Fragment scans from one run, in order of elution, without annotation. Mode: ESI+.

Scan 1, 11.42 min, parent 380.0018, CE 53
strong (>30%): 134.0193 176.0412 312.0154
medium (5-30%): 62.9822 86.9932 158.0310 244.0281

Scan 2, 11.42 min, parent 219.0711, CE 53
strong (>30%): 219.0723
medium (5-30%): 62.9822 91.9501 178.0473
weak (<5%): 50.9952 85.9151 132.1487 155.1451

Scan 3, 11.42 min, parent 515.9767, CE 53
strong (>30%): 134.0193 176.0412 312.0160
medium (5-30%): 62.9822 86.9933 158.0306 380.0035 447.9915
weak (<5%): 515.9776

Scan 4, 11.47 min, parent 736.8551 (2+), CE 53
strong (>30%): 158.9645 226.9520
medium (5-30%): 362.9272 430.9147 498.9008 566.8902 634.8800 702.8648 770.8540 838.8384 906.8238 974.8206 1042.8022 1110.7880

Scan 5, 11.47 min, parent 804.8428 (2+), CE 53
strong (>30%): 158.9646 226.9520
medium (5-30%): 362.9264 430.9153 498.9031 566.8909 634.8782 702.8659 770.8526 838.8426 906.8270 974.8190 1042.8051 1110.7919 1111.8005 1178.7869 1246.7637 1314.7603

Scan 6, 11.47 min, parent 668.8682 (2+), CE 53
strong (>30%): 158.9646 226.9520
medium (5-30%): 176.0411 362.9263 430.9149 498.8998 566.8888 634.8733 702.8596 770.8538 838.8419 839.8364 906.8250 974.8198
weak (<5%): 347.8963 356.6229 533.0583 538.2975

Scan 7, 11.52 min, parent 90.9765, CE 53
strong (>30%): 62.9821

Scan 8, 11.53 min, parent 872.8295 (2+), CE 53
strong (>30%): 158.9646 226.9520
medium (5-30%): 362.9274 430.9162 566.8900 634.8771 702.8632 770.8538 838.8427 906.8299 974.8156 1042.8005 1110.7936 1178.7797 1246.7699 1314.7590 1382.7383 1518.7085

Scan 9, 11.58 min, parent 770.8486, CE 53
strong (>30%): 90.9770 158.9645
medium (5-30%): 226.9518 430.9145 498.9023 566.8904 634.8774

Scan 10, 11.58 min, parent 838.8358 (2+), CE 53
strong (>30%): 158.9645 226.9519 566.8900 702.8654 770.8528 838.8401
medium (5-30%): 362.9256 430.9141 498.9027 634.8780 1178.7773
weak (<5%): 906.8304 1042.8031 1110.7931

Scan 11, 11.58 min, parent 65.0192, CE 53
strong (>30%): 52.2217

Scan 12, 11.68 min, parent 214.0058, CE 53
strong (>30%): 173.0304 214.0070
medium (5-30%): 62.9823
weak (<5%): 91.9518 131.9211

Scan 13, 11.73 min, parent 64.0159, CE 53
strong (>30%): 50.1022

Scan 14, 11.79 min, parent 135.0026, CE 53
strong (>30%): 55.3521 57.3559 57.4880 67.9828 91.9509

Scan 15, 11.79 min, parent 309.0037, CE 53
strong (>30%): 90.9769 173.0302
medium (5-30%): 158.9647 226.9529

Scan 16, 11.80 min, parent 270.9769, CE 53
strong (>30%): 135.0034
medium (5-30%): 90.0180 91.9492 209.9383 222.0811

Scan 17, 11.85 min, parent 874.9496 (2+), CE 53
strong (>30%): 874.9583
medium (5-30%): 148.8228 159.6691 171.8829 242.0750 272.0879 283.0567 339.2184 372.4170 548.2916 553.0403 584.1064 594.3033 678.7427
weak (<5%): 126.9876 151.8501 157.0954 161.3511

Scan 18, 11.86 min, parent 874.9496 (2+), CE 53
strong (>30%): 874.9553
medium (5-30%): 272.0850 594.2990
weak (<5%): 133.4698 140.6997 215.6842 223.2108 231.2425 251.1101 260.7513 385.1692 458.3701 497.2504 497.8011 639.1647 668.3381 884.5104

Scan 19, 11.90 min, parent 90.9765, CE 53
strong (>30%): 50.5688 59.1340 62.9821 63.3410 64.5984 73.4737 79.3894

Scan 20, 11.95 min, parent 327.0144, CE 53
strong (>30%): 191.0410
medium (5-30%): 62.9822 173.0302

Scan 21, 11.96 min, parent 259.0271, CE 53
strong (>30%): 191.0409
medium (5-30%): 173.0307
weak (<5%): 62.9822

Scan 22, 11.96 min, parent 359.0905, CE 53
strong (>30%): 191.0409 359.0923
medium (5-30%): 62.9821 173.0303

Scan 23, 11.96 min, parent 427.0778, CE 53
strong (>30%): 191.0408
medium (5-30%): 62.9822 173.0303 359.0922 381.0742 427.0800

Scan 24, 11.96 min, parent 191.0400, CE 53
strong (>30%): 62.9821 151.0485 174.0339
medium (5-30%): 71.0689

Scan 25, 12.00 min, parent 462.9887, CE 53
strong (>30%): 84.8741 96.0914 134.0003 176.9271 191.0400 290.0214 307.9814 327.0151 376.2524

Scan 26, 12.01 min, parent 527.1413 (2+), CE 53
strong (>30%): 191.0408 527.1443
medium (5-30%): 173.0302

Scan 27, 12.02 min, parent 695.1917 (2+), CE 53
strong (>30%): 191.0409 695.1957
medium (5-30%): 527.1432
weak (<5%): 173.0303

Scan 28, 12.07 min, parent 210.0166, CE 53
strong (>30%): 117.9880 146.0194 151.0484 152.0322 169.0589 210.0176
medium (5-30%): 171.1024

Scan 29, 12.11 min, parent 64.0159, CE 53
strong (>30%): 51.7555 56.3613 56.8730

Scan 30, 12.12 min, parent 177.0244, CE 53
strong (>30%): 159.9989 177.0248
medium (5-30%): 62.9821 76.9350 78.8927 88.0038 141.9916 159.0148

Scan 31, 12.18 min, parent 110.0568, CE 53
strong (>30%): 63.0486
medium (5-30%): 92.0468

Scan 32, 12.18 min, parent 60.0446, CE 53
strong (>30%): 60.0449 60.0561
medium (5-30%): 60.0812

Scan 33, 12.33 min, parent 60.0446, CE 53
strong (>30%): 50.9616

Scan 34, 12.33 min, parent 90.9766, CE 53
strong (>30%): 65.9887 73.0842 78.0968 81.0061

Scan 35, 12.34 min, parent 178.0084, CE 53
strong (>30%): 50.3644 52.2825 55.3765 58.1082 69.3105 76.2990 78.3211 79.2297 84.9809 91.0546 91.8631 93.6750

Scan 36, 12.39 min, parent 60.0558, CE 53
strong (>30%): 60.0561
medium (5-30%): 60.0812

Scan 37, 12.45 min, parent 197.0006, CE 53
strong (>30%): 53.3409 56.5267 66.3097 72.9373 83.2039

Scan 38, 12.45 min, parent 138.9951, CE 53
strong (>30%): 72.9372 77.0276 89.0124 91.9526 92.0467 92.1106

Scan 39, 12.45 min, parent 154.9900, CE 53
strong (>30%): 52.7355 62.3424 78.5147 91.9501 114.0666 120.2185

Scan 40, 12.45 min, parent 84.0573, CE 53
strong (>30%): 56.0501
medium (5-30%): 74.0968

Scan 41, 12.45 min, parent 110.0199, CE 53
strong (>30%): 82.0654 82.4981 85.7820

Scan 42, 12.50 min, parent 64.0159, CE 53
strong (>30%): 57.6858 62.0803 64.0185

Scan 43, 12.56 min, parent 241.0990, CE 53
strong (>30%): 127.0127 128.0157
medium (5-30%): 90.0421 116.0578 117.0660 223.8460 241.1019

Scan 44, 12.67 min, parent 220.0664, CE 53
strong (>30%): 87.9771 125.0156 128.0628 141.8393 149.0158 177.0617 220.0679

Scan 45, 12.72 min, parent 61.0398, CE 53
strong (>30%): 61.0401
weak (<5%): 61.0847

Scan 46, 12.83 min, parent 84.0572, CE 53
strong (>30%): 56.0500
medium (5-30%): 53.6154 56.3701 60.6417 62.5655 63.5903 65.5596 66.1149

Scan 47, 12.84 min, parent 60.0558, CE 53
strong (>30%): 60.0561
medium (5-30%): 60.0812

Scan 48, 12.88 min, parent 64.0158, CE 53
strong (>30%): 52.0097 52.3759 52.9578 56.3223 61.9201

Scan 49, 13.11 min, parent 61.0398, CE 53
strong (>30%): 61.0401
weak (<5%): 52.9168 53.2392 56.3107 57.1330 59.3524

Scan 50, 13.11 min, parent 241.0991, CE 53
strong (>30%): 127.0127 128.0157 241.1006
medium (5-30%): 150.9828

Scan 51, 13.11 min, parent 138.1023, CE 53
strong (>30%): 68.0499 95.0607 138.1032
medium (5-30%): 57.0523 67.0420 109.0762 127.0662

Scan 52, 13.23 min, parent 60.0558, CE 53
strong (>30%): 60.0561
medium (5-30%): 60.0812

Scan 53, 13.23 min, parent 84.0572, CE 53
strong (>30%): 56.0500
medium (5-30%): 55.0548

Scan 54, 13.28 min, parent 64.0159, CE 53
strong (>30%): 51.6077 64.0186

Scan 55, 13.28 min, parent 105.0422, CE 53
strong (>30%): 52.9820 58.0656 59.0691 60.0814 61.0845 64.0160

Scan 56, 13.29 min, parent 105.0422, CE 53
strong (>30%): 60.0448
medium (5-30%): 56.1180 57.6968 59.3668 59.7726 65.6741 68.0492 74.7029 88.0396 98.3232

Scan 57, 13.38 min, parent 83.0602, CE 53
strong (>30%): 83.0607
medium (5-30%): 54.1917

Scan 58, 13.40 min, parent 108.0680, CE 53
strong (>30%): 58.8130 61.7363 68.3866 71.3255 81.8112 91.9508

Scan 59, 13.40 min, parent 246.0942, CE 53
strong (>30%): 91.9502 246.0957
medium (5-30%): 84.0465 120.1602 235.8327

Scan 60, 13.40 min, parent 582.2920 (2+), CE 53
strong (>30%): 84.0810 86.0967
medium (5-30%): 88.0395 91.9528 99.0830 107.0494 129.1028 148.7106 582.2915 654.2112 893.6232 1029.9104

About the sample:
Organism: Rattus norvegicus
MS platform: Thermo Q Exactive Orbitrap
Preparation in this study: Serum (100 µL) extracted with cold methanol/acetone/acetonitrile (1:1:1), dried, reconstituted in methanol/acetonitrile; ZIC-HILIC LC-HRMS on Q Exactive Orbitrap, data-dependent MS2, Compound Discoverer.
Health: control (group housed)
Time: 3 weeks treatment
Material: serum
Treatment: vehicle (saline)
Sample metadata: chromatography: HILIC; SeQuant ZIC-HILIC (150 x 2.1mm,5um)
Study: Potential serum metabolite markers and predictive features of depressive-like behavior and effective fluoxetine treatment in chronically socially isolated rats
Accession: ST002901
